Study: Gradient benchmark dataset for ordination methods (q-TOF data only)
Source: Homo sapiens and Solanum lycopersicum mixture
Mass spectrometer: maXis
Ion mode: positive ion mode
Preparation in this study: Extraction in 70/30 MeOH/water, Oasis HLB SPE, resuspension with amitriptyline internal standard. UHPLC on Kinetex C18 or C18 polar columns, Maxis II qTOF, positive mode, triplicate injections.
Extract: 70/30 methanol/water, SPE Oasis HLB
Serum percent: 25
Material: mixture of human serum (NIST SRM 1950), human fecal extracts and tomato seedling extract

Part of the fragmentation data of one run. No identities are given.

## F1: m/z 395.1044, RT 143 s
257.0435(1.000);245.0464(0.325);377.0996(0.287);258.0481(0.135)
378.1043(0.071);246.0463(0.062);133.0626(0.056);229.0471(0.049)
269.0536(0.030);256.9926(0.022);255.0913(0.020);130.0659(0.020)
96.0792(0.019);259.0555(0.019)

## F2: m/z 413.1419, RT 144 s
367.1445(1.000);368.1488(0.226);261.1020(0.136);107.0473(0.107)
294.1174(0.075);369.1595(0.056);248.1050(0.054);146.0602(0.040)
262.1024(0.033);252.1014(0.033);108.0507(0.025);295.1155(0.024)
395.1371(0.023);122.0683(0.019)

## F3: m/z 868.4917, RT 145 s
246.1317(1.000);602.0178(0.803);139.0368(0.708);187.0724(0.701)
407.1742(0.701);155.0667(0.650);249.1404(0.650);325.1614(0.628)
329.2301(0.628);364.1804(0.628);516.7583(0.620);394.1858(0.613)
242.1566(0.606);137.0211(0.584)

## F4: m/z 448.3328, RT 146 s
430.3312(1.000);273.2212(0.435);431.3342(0.309);161.1320(0.189)
255.2103(0.151);274.2243(0.124);383.2934(0.086);156.1018(0.062)
432.3398(0.046);147.1160(0.041);256.2149(0.041);412.3230(0.034)
401.3041(0.025);165.0909(0.024)

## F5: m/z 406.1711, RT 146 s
261.1008(1.000);406.1738(0.176);262.1067(0.133);144.0778(0.111)
289.0993(0.099);339.2198(0.067);360.1714(0.059);170.0602(0.040)
202.1124(0.037);185.1018(0.036);217.0880(0.033);290.1032(0.033)
201.0644(0.031);361.1675(0.028)

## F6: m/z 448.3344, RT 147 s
430.3311(1.000);431.3342(0.296);273.2206(0.142);161.1319(0.086)
255.2108(0.071);128.0690(0.043);432.3375(0.039);274.2249(0.029)
383.2920(0.026);412.3208(0.021);156.1012(0.019);147.1158(0.015)
100.0747(0.012);384.2943(0.012)

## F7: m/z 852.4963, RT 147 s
850.5016(1.000);430.3280(0.938);227.1200(0.818);133.0853(0.645)

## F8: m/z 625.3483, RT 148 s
622.0295(1.000);623.0320(0.300);540.0061(0.137);468.2495(0.114)
593.3329(0.066);477.9901(0.061);344.1732(0.051);558.0157(0.042)
541.0099(0.040);469.2551(0.035);475.9953(0.035);455.9865(0.029)
393.9711(0.028);413.9770(0.024)

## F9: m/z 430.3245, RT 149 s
430.3288(1.000);428.3160(0.135);105.0706(0.090);150.0940(0.086)
412.3215(0.081);253.1328(0.078);255.2071(0.071);119.0450(0.069)
79.0554(0.064);244.1001(0.061);130.0668(0.058);217.0752(0.058)
100.0740(0.058);361.1457(0.056)

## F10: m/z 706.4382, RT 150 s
706.4487(1.000);168.1012(0.062);643.9982(0.055);260.1274(0.053)
173.1374(0.048);211.1407(0.045);251.0926(0.042);181.0450(0.042)
201.1260(0.042);183.1522(0.040);102.0553(0.040);204.0820(0.039)
260.0508(0.038);688.3260(0.037)

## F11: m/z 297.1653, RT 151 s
285.1588(1.000);166.0855(0.536);211.1220(0.378);225.1372(0.364)
212.1301(0.319);180.1005(0.302);213.1374(0.281);271.1440(0.278)
126.0899(0.211);178.0858(0.208);272.1498(0.208);286.1627(0.206)
152.0702(0.203);124.0744(0.169)

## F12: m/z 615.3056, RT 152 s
492.2472(1.000);202.0829(0.626);190.0828(0.417);315.1671(0.376)
470.2651(0.294);327.1671(0.277);367.1632(0.270);595.3481(0.242)
345.1808(0.223);401.1388(0.219);148.0723(0.200);508.2103(0.157)
493.2505(0.157);596.3517(0.130)

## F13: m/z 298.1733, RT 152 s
285.1602(1.000);166.0856(0.616);213.1377(0.428);225.1387(0.402)
212.1298(0.355);180.1009(0.336);152.0689(0.327);211.1218(0.316)
126.0893(0.295);178.0873(0.292);271.1447(0.245);272.1514(0.239)
286.1644(0.228);124.0741(0.178)

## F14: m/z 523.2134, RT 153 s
294.1118(1.000);107.0476(0.446);236.1062(0.368);400.1545(0.291)
295.1153(0.240);272.1516(0.224);188.0702(0.135);252.1029(0.104)
401.1558(0.087);271.1431(0.072);237.1079(0.064);273.1530(0.049)
340.1299(0.046);213.0900(0.039)

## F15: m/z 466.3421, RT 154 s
430.3310(1.000);273.2208(0.513);431.3363(0.413);161.1320(0.259)
255.2101(0.248);448.3401(0.154);159.1196(0.110);449.3480(0.096)
253.1967(0.082);147.1136(0.078);274.2222(0.078);288.1534(0.077)
133.0672(0.076);412.3212(0.072)

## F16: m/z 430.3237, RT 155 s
128.0696(1.000);161.1314(0.259);255.2110(0.215);273.2216(0.208)
156.1012(0.139);140.1043(0.100);100.0730(0.099);274.2233(0.067)
412.3139(0.062);162.1348(0.062);147.1161(0.058);129.0734(0.056)
182.1147(0.049);158.1189(0.048)

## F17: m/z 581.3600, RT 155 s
456.2848(1.000);331.1992(0.547);457.2899(0.223);180.0999(0.141)
137.0586(0.123);332.2024(0.107);331.1538(0.073);152.1076(0.070)
133.0659(0.069);456.1913(0.068);330.2018(0.061);195.1133(0.060)
413.2829(0.059);164.1086(0.058)

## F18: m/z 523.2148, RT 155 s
294.1136(1.000);188.0687(0.483);107.0485(0.482);236.1063(0.463)
213.0892(0.458);400.1526(0.433);272.1497(0.328);295.1137(0.322)
273.1585(0.268);271.1399(0.225);396.2188(0.175);149.0568(0.142)
205.0964(0.122);401.1612(0.113)

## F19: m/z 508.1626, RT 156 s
309.0878(1.000);327.0949(0.307);310.0900(0.258);291.0777(0.248)
299.1009(0.225);281.0920(0.161);255.0744(0.144);182.0615(0.109)
239.0826(0.107);227.0812(0.097);84.0795(0.081);273.2108(0.081)
168.0999(0.079);363.2637(0.077)

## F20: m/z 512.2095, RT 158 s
367.1454(1.000);368.1489(0.252);395.1385(0.132);107.0473(0.108)
261.1010(0.063);250.1273(0.052);369.1557(0.043);347.0881(0.042)
466.2095(0.041);287.1447(0.038);374.0414(0.037);206.0831(0.034)
492.1778(0.033);255.1061(0.032)

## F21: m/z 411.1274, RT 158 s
288.0234(1.000);365.1290(0.611);289.0270(0.293);366.1312(0.233)
260.0276(0.221);320.0505(0.160);383.1378(0.155);287.0303(0.104)
411.1335(0.078);261.0376(0.072);384.1416(0.062);351.1773(0.060)
339.2229(0.056);286.0182(0.054)

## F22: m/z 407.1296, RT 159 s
286.0261(1.000);288.0234(0.262);258.0314(0.213);318.0518(0.151)
287.0297(0.128);260.0288(0.065);320.0504(0.035);259.0336(0.034)
319.0552(0.027);289.0260(0.020);364.0919(0.018);230.0342(0.017)
362.0791(0.013);346.0816(0.013)

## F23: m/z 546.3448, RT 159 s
156.0757(1.000);110.0686(0.377);510.3308(0.336);492.3254(0.311)
528.3415(0.273);337.2490(0.269);493.3253(0.157);529.3441(0.140)
511.3382(0.108);319.2434(0.090);338.2512(0.054);157.0775(0.049)
446.3104(0.047);355.2645(0.042)

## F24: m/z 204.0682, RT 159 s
167.0751(1.000);139.0529(0.561);170.0592(0.401);194.0520(0.310)
140.0500(0.283);142.0690(0.283);177.0585(0.259);189.0215(0.259)
152.0654(0.238);168.0591(0.236);201.0139(0.202);126.0453(0.185)
195.0431(0.182);149.0246(0.179)

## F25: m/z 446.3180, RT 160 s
428.3150(1.000);430.3306(0.471);429.3190(0.307);161.1318(0.151)
273.2213(0.146);271.2066(0.138);431.3333(0.098);128.0700(0.086)
255.2106(0.083);100.0743(0.045);325.1543(0.044);156.1006(0.033)
140.1057(0.030);274.2230(0.029)

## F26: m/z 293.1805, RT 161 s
274.2131(1.000);108.0784(0.815);168.1010(0.522);246.2180(0.206)
176.1400(0.182);247.2253(0.175);110.0596(0.155);275.2220(0.129)
122.0959(0.127);150.0891(0.113);151.0922(0.096);203.0530(0.089)
121.0896(0.087);162.1289(0.084)

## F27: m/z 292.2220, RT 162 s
292.2263(1.000);274.2159(0.980);246.2221(0.275);163.1357(0.198)
120.0786(0.176);275.2181(0.133);176.1425(0.124);108.0778(0.110)
107.0724(0.086);168.1026(0.079);177.1489(0.047);190.1575(0.044)
121.0854(0.042);134.0971(0.041)

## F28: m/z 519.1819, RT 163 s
473.1842(1.000);367.1460(0.383);474.1904(0.320);374.1898(0.206)
475.1899(0.160);413.1540(0.141);261.1026(0.130);262.1123(0.108)
181.0827(0.102);400.1571(0.096);196.0957(0.095);201.1125(0.095)
333.1211(0.088);325.1142(0.087)

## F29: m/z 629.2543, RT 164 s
400.1551(1.000);294.1114(0.908);506.1966(0.389);107.0472(0.374)
401.1537(0.242);311.1381(0.218);342.1472(0.211);295.1172(0.209)
236.1058(0.192);507.1942(0.150);377.1723(0.136);343.1513(0.124)
417.1845(0.113);523.2261(0.083)

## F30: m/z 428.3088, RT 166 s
428.3144(1.000);128.0691(0.239);161.1313(0.113);271.2072(0.069)
100.0754(0.067);129.0745(0.037);213.1665(0.036);411.3098(0.035)
158.1216(0.033);253.1894(0.033);215.1730(0.029);156.1008(0.029)
426.3027(0.028);140.1100(0.026)

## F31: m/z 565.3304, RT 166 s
422.2431(1.000);315.1699(0.756);423.2467(0.418);424.2595(0.215)
441.2590(0.195);255.1497(0.190);287.1746(0.185);547.3262(0.173)
299.1740(0.165);300.1805(0.161);412.2627(0.158);316.1743(0.138)
440.2571(0.129);442.2693(0.081)

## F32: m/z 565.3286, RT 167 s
422.2418(1.000);423.2499(0.475);315.1710(0.458);424.2540(0.294)
547.3341(0.268);316.1756(0.175);441.2585(0.116);300.1870(0.112)
563.3469(0.104);548.3307(0.099);287.1738(0.099);180.1026(0.089)
299.1735(0.088);412.2510(0.084)

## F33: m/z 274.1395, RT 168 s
189.0534(1.000);115.0531(0.335);161.0573(0.288);147.0424(0.272)
143.0461(0.212);171.0417(0.185);133.0632(0.101);105.0695(0.096)
190.0576(0.095);91.0546(0.078);123.0422(0.063);150.0919(0.057)
151.0997(0.057);152.1087(0.056)

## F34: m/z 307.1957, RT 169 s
182.1168(1.000);122.0948(0.830);247.1817(0.220);164.1055(0.204)
183.1219(0.154);123.0982(0.099);126.0879(0.063);180.1011(0.057)
136.1114(0.055);165.0933(0.045);248.1830(0.045);109.0862(0.043)
121.0866(0.035);220.1326(0.032)

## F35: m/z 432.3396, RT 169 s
414.3360(1.000);273.2212(0.747);161.1319(0.357);255.2106(0.351)
415.3401(0.242);274.2232(0.203);147.1141(0.076);416.3343(0.057)
163.1104(0.052);430.3369(0.051);149.0963(0.047);385.3046(0.047)
256.2104(0.046);173.1313(0.045)

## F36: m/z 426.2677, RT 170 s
301.1905(1.000);302.1929(0.224);300.1833(0.116);272.1514(0.075)
122.0947(0.073);303.1777(0.054);227.1549(0.054);241.1692(0.038)
126.0912(0.034);180.0965(0.034);150.0903(0.027);410.3054(0.024)
286.1633(0.023);285.1692(0.023)

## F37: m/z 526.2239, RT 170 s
367.1435(1.000);526.2313(0.442);368.1438(0.284);395.1431(0.123)
444.3808(0.102);107.0466(0.101);481.2252(0.083);236.1071(0.079)
120.0790(0.070);291.1270(0.064);144.0778(0.060);313.1574(0.060)
396.1427(0.058);164.1064(0.055)

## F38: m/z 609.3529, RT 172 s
484.2789(1.000);359.1962(0.711);485.2843(0.356);180.1018(0.203)
358.1898(0.126);360.1990(0.107);357.1823(0.068);486.2907(0.067)
482.1438(0.055);299.1779(0.051);303.1679(0.049);166.0845(0.046)
194.1167(0.040);607.2659(0.031)

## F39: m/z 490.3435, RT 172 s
273.2206(1.000);412.3204(0.316);255.2102(0.298);161.1314(0.260)
135.0795(0.235);443.3137(0.171);274.2253(0.164);149.0952(0.117)
413.3252(0.108);147.0798(0.105);383.2931(0.094);395.2948(0.082)
147.1158(0.064);256.2115(0.061)

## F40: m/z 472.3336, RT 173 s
273.2206(1.000);161.1312(0.444);255.2092(0.365);412.3185(0.325)
135.0785(0.308);274.2247(0.218);147.0796(0.135);149.0948(0.114)
413.3250(0.113);383.2924(0.096);443.3148(0.078);147.1169(0.071)
256.2177(0.068);159.1150(0.063)

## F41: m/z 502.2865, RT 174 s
382.3464(1.000);383.3485(0.222);345.1414(0.111);195.1396(0.030)
343.1317(0.030);180.0970(0.029);166.0896(0.028);124.0745(0.026)
377.1434(0.026);177.1271(0.025);204.1085(0.025);336.1930(0.025)
166.0542(0.025);169.1299(0.023)

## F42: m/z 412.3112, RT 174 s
273.2208(1.000);273.0387(0.881);161.1311(0.696);255.2121(0.682)
223.0882(0.613);112.0756(0.547);147.0791(0.547);159.1135(0.456)
133.0986(0.420);157.0982(0.370);105.0717(0.367);124.1081(0.348)
396.3269(0.348);185.1353(0.312)

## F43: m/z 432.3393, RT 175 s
414.3361(1.000);415.3400(0.271);112.0743(0.118);273.2208(0.070)
161.1313(0.059);416.3470(0.058);255.2101(0.052);396.3242(0.019)
140.1058(0.013);113.0775(0.013);159.1156(0.013);147.1182(0.013)
149.0959(0.013);274.2242(0.013)

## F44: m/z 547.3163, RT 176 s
299.1741(1.000);300.1815(0.531);423.2491(0.169);301.1868(0.118)
424.2604(0.088);422.2460(0.076);298.1674(0.032);425.2685(0.025)
299.1258(0.024);297.1584(0.022);302.1894(0.018);285.1562(0.017)
426.2721(0.016);164.0749(0.015)

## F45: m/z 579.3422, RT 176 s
423.2503(1.000);422.2432(0.999);424.2542(0.448);436.1769(0.418)
300.1845(0.181);547.3235(0.172);394.2108(0.171);299.1714(0.150)
437.1797(0.142);425.2595(0.105);454.1845(0.104);304.1217(0.079)
329.1864(0.077);301.1499(0.077)

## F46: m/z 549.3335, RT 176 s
424.2584(1.000);301.1904(0.940);426.2747(0.766);299.1754(0.587)
425.2614(0.294);300.1795(0.235);427.2774(0.219);302.1930(0.187)
166.0858(0.054);257.1636(0.039);422.2450(0.035);423.2490(0.035)
428.2794(0.031);547.3273(0.026)

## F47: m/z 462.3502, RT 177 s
273.2198(1.000);413.3064(0.425);412.3195(0.358);140.1063(0.290)
161.1310(0.280);165.0913(0.257);255.2117(0.234);430.3334(0.230)
274.2209(0.177);199.1094(0.161);217.1256(0.161);173.1338(0.160)
159.1201(0.153);287.2024(0.135)

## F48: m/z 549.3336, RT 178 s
300.1821(1.000);299.1749(0.508);301.1886(0.449);424.2587(0.347)
426.2734(0.258);425.2647(0.247);302.1924(0.067);427.2780(0.065)
257.1645(0.017);166.0857(0.017);227.1546(0.016);285.1606(0.013)
126.0896(0.012);136.1099(0.011)

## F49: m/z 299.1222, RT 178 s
107.0475(1.000);133.0624(0.683);145.0630(0.345);105.0676(0.192)
245.0976(0.109);159.0808(0.098);248.0845(0.083);134.0674(0.079)
108.0506(0.069);103.0535(0.059);235.1111(0.058);263.1103(0.052)
146.0693(0.051);217.1045(0.049)

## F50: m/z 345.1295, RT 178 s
201.0459(1.000);166.0774(0.519);203.0431(0.239);165.0695(0.201)
202.0521(0.148);167.0809(0.104);193.0733(0.068);260.0385(0.034)
204.0471(0.033);218.0258(0.017);186.0527(0.016);190.0294(0.014)
232.0485(0.014);197.0573(0.014)

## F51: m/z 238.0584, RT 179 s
143.0715(1.000);137.0143(0.992);142.0647(0.896);165.0083(0.722)
170.0586(0.587);178.0399(0.500);102.0451(0.337);139.0095(0.309)
129.0439(0.274);128.0598(0.255);140.0271(0.245);155.0237(0.228)
115.0527(0.218);179.0422(0.182)

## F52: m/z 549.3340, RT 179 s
300.1823(1.000);299.1749(0.553);301.1858(0.221);425.2659(0.204)
424.2589(0.124);426.2701(0.063);302.1895(0.023);285.1594(0.018)
227.1537(0.018);427.2734(0.010)

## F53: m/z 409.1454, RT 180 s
206.0360(1.000);208.0594(0.958);220.0517(0.761);238.0627(0.590)
334.0840(0.519);170.0597(0.425);165.0092(0.312);294.0892(0.290)
260.0475(0.287);248.0476(0.279);222.0496(0.222);377.1252(0.207)
288.0423(0.189);178.0410(0.172)

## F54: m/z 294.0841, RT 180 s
220.0518(1.000);149.0133(0.586);222.0500(0.356);151.0113(0.208)
221.0603(0.191);192.0527(0.153);128.0506(0.116);116.0637(0.101)
168.0996(0.101);142.0787(0.094);115.0506(0.091);185.0844(0.088)
184.0771(0.087);150.0142(0.084)

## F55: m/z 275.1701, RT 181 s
225.1389(1.000);226.1444(0.796);241.1677(0.744);227.1536(0.694)
240.1603(0.433);198.1148(0.363);197.1056(0.327);212.1283(0.281)
211.1225(0.280);136.0746(0.257);164.0695(0.253);110.0600(0.239)
126.0917(0.224);242.1730(0.199)

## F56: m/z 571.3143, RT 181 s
300.1827(1.000);466.2335(0.988);299.1389(0.547);299.1741(0.451)
323.1733(0.280);301.1879(0.254);322.1675(0.254);425.2685(0.254)
446.2401(0.242);447.2466(0.234);321.1560(0.226);448.2586(0.207)
467.2323(0.204);426.2681(0.157)

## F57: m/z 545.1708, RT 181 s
300.1828(1.000);299.1751(0.612);425.2686(0.119);424.2601(0.094)
389.1024(0.063);509.1609(0.058);301.1885(0.035);227.1526(0.027)
527.1729(0.020);377.1012(0.020);510.1681(0.017);422.2436(0.016)
257.0427(0.016);423.2498(0.013)

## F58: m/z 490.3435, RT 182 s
430.3305(1.000);273.2206(0.673);412.3204(0.386);383.2929(0.327)
431.3340(0.287);161.1314(0.264);255.2100(0.253);472.3429(0.159)
274.2239(0.128);413.3225(0.119);384.2974(0.084);178.1216(0.068)
121.0637(0.068);161.0959(0.064)

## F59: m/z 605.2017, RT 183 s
480.1293(1.000);315.0496(0.359);481.1372(0.269);166.0868(0.259)
464.2199(0.184);465.2298(0.161);446.2354(0.127);180.1022(0.107)
448.2535(0.098);301.1566(0.095);589.3005(0.094);571.3199(0.082)
299.0619(0.075);482.1265(0.075)

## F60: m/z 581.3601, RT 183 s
424.2569(1.000);422.2413(0.834);300.1804(0.825);423.2473(0.715)
549.3436(0.636);425.2593(0.312);299.1730(0.295);547.3304(0.246)
550.3433(0.204);394.2112(0.152);257.1663(0.148);301.1863(0.104)
330.1808(0.102);285.1630(0.101)

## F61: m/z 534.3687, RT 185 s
474.3571(1.000);299.2364(0.372);456.3451(0.299);475.3602(0.289)
427.3191(0.262);317.2468(0.205);281.2241(0.133);516.3649(0.124)
457.3469(0.105);428.3216(0.088);300.2389(0.085);255.2096(0.083)
178.1208(0.073);165.0908(0.066)

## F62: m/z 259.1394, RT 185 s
231.1478(1.000);188.1301(0.357);189.1022(0.339);215.0842(0.332)
201.0664(0.298);122.0593(0.279);216.1269(0.237);201.1026(0.235)
232.1491(0.226);187.0906(0.222);174.1068(0.205);198.0906(0.199)
94.0660(0.189);229.1012(0.177)

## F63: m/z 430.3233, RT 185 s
273.2198(1.000);383.2931(0.721);255.2108(0.616);414.3339(0.485)
274.2264(0.246);159.1140(0.240);161.1322(0.237);412.3152(0.227)
121.0620(0.221);161.0942(0.210);384.2952(0.177);133.0976(0.156)
415.3389(0.156);165.0915(0.140)

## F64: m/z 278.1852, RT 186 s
191.0849(1.000);218.1077(0.697);233.1316(0.577);205.0997(0.523)
117.0684(0.420);179.0845(0.373);105.0681(0.363);203.0847(0.346)
204.0926(0.321);178.0772(0.319);155.0843(0.312);192.0905(0.262)
129.0686(0.190);91.0525(0.190)

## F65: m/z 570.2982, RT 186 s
430.3293(1.000);490.3522(0.685);273.2209(0.438);412.3210(0.418)
383.2936(0.337);431.3335(0.337);161.1333(0.215);510.2848(0.184)
491.3573(0.182);255.2115(0.119);274.2238(0.118);179.1044(0.105)
178.1197(0.099);472.3418(0.098)

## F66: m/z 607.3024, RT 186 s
315.0492(1.000);464.2196(0.584);465.2227(0.334);589.3026(0.205)
299.1393(0.196);348.2041(0.172);301.1537(0.165);466.2276(0.162)
316.0512(0.138);421.2369(0.124);590.3035(0.118);168.1003(0.097)
180.1007(0.097);406.2153(0.092)

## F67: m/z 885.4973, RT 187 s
468.2491(1.000);593.3309(0.774);760.4266(0.447);343.1656(0.364)
761.4335(0.288);594.3320(0.278);180.1029(0.248);155.0690(0.213)
581.3334(0.181);468.1974(0.178);456.2525(0.154);883.4974(0.127)
591.3098(0.117);469.2629(0.115)

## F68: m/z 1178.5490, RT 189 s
274.0917(1.000);204.0861(0.654);186.0752(0.440);155.0699(0.379)
292.1029(0.363);217.0824(0.289);189.0858(0.276);126.0538(0.269)
144.0658(0.254);288.1205(0.248);167.0363(0.196);366.1363(0.181)
138.0510(0.164);197.0428(0.152)

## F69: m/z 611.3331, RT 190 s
168.1008(1.000);293.1857(0.737);275.1745(0.575);150.0912(0.533)
294.1876(0.176);233.1647(0.148);276.1758(0.104);169.1033(0.090)
166.0853(0.089);151.0937(0.080);108.0792(0.056);180.0994(0.049)
148.0745(0.039);126.0904(0.035)

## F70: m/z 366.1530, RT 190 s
182.0494(1.000);250.1115(0.338);194.0484(0.209);183.0547(0.105)
251.1154(0.098);337.2204(0.053);195.0616(0.042);195.0330(0.041)
184.0463(0.040);292.0849(0.040);252.1315(0.037);132.0094(0.032)
196.0430(0.031);257.0219(0.031)

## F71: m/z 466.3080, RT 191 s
337.2515(1.000);412.2845(0.852);319.2403(0.500);209.1308(0.484)
227.1424(0.460);213.1637(0.412);199.1457(0.297);227.1789(0.199)
159.1161(0.197);338.2565(0.193);413.2870(0.188);158.0795(0.182)
185.1311(0.163);211.1455(0.162)

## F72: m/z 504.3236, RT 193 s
273.2199(1.000);444.3113(0.559);161.1308(0.373);255.2104(0.290)
504.3265(0.213);445.3100(0.156);415.2812(0.109);486.3221(0.101)
192.0990(0.100);274.2268(0.090);426.2982(0.086);179.0691(0.085)
210.1096(0.081);170.0802(0.080)

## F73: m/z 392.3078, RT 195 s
357.2770(1.000);147.1143(0.460);215.1802(0.395);121.0997(0.385)
247.1692(0.329);109.1008(0.320);261.1876(0.292);374.3057(0.287)
149.1320(0.265);195.1366(0.265);163.1473(0.263);201.1627(0.238)
135.1153(0.234);145.0988(0.232)

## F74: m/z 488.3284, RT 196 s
271.2054(1.000);428.3145(0.840);273.2208(0.702);161.1308(0.484)
410.3047(0.483);255.2086(0.352);381.2760(0.319);272.2083(0.238)
412.3192(0.221);430.3279(0.212);429.3196(0.202);411.3036(0.196)
135.0809(0.170);382.2825(0.153)

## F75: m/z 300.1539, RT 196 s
169.0642(1.000);141.0685(0.883);197.0602(0.441);215.0687(0.277)
187.0770(0.159);112.0755(0.122);138.0915(0.118);123.0418(0.098)
188.0808(0.088);149.0558(0.085);170.0690(0.080);142.0727(0.079)
131.0475(0.076);173.0612(0.067)

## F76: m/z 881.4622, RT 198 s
756.3978(1.000);466.2361(0.664);155.0718(0.640);879.4630(0.503)
343.1620(0.484);593.3298(0.355);601.3450(0.288);468.2585(0.285)
122.0998(0.279);758.4109(0.279);742.3132(0.277);759.4448(0.277)
168.0984(0.271);261.1602(0.261)

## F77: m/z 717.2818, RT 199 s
580.2659(1.000);581.2464(0.682);390.2131(0.514);555.3066(0.423)
522.2035(0.406);402.2070(0.402);180.0978(0.381);243.1339(0.371)
129.1037(0.364);306.1236(0.364);429.1519(0.357);215.1398(0.343)
213.1124(0.339);163.0713(0.332)

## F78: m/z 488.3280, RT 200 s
428.3150(1.000);271.2053(0.698);410.3047(0.380);381.2780(0.329)
429.3184(0.284);161.1314(0.222);470.3255(0.131);272.2086(0.130)
411.3069(0.102);382.2811(0.097);430.3277(0.085);121.0632(0.068)
161.0949(0.060);165.0900(0.059)

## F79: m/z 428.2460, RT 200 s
161.1322(1.000);273.2255(0.930);255.2105(0.497);412.3210(0.353)
140.1058(0.340);271.2056(0.271);243.1487(0.265);408.3186(0.238)
274.2260(0.201);162.1360(0.160);107.0838(0.154);426.3360(0.146)
159.1151(0.145);136.1132(0.134)

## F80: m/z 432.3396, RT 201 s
414.3344(1.000);415.3383(0.219);273.2193(0.215);161.1314(0.139)
255.2111(0.138);140.1055(0.124);256.2139(0.082);274.2266(0.077)
112.0751(0.077);412.3212(0.069);413.3229(0.045);147.1159(0.040)
145.1012(0.035);159.1175(0.032)

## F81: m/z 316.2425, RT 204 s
85.0259(1.000);316.2449(0.318);144.1015(0.289);257.1729(0.190)
155.1392(0.155);202.0383(0.072);158.0926(0.059);139.0392(0.059)
216.8790(0.054);199.1566(0.052);129.0833(0.051);180.1064(0.051)

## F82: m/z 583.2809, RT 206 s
565.2802(1.000);523.2695(0.936);583.2869(0.936);521.2936(0.476)
566.2903(0.261);524.2742(0.228);522.2928(0.163);267.1470(0.154)
523.2180(0.124);285.1249(0.115);422.1508(0.112);180.1035(0.108)
558.0308(0.089);566.3727(0.081)

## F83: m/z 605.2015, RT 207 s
480.1285(1.000);481.1318(0.292);315.0487(0.132);605.2106(0.054)
482.1358(0.052);479.1215(0.042);406.0909(0.031);126.0905(0.020)
603.2034(0.019);316.0527(0.016);407.0924(0.015);329.0301(0.014)
289.1565(0.014);480.0154(0.013)

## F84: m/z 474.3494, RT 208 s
273.2205(1.000);414.3357(0.931);161.1315(0.277);255.2108(0.271)
385.3102(0.260);415.3404(0.257);274.2252(0.191);149.0955(0.163)
396.3257(0.134);163.1116(0.100);456.3466(0.082);386.3148(0.069)
256.2134(0.064);147.1171(0.060)

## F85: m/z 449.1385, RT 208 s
286.0256(1.000);288.0232(0.317);287.0290(0.238);318.0533(0.224)
86.0580(0.121);258.0292(0.120);260.0312(0.111);320.0507(0.070)
169.1002(0.064);397.3207(0.062);159.1181(0.061);253.1952(0.055)
135.1155(0.052);415.3205(0.052)

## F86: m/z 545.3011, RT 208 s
421.2367(1.000);420.2280(0.819);422.2442(0.627);406.2149(0.277)
348.2103(0.240);362.2204(0.193);407.2220(0.154);543.3322(0.129)
418.2136(0.112);347.2031(0.103);361.2123(0.099);95.0843(0.084)
299.1425(0.081);423.2470(0.079)

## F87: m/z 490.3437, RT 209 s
430.3306(1.000);273.2206(0.473);255.2101(0.332);412.3198(0.317)
383.2933(0.294);431.3339(0.283);472.3407(0.150);413.3231(0.094)
274.2239(0.091);161.1319(0.074);384.2967(0.073);256.2135(0.063)
121.0635(0.057);147.1159(0.053)

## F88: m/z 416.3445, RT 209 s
161.1314(1.000);273.2206(0.966);398.3408(0.869);255.2099(0.696)
399.3429(0.270);147.1154(0.178);274.2242(0.163);256.2139(0.123)
159.1156(0.107);162.1345(0.101);126.1262(0.098);114.0902(0.071)
124.1113(0.065);145.0999(0.064)

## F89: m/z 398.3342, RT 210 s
98.0950(1.000)

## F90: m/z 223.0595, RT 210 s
209.0111(1.000);207.0313(0.849);190.9999(0.552);169.0289(0.172)
192.0012(0.165);210.0094(0.148);208.0299(0.113);196.9794(0.089)
197.9749(0.087);192.9957(0.082);211.0111(0.077);151.0186(0.076)
132.9552(0.070);149.0398(0.057)

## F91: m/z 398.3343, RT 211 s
98.0953(1.000)
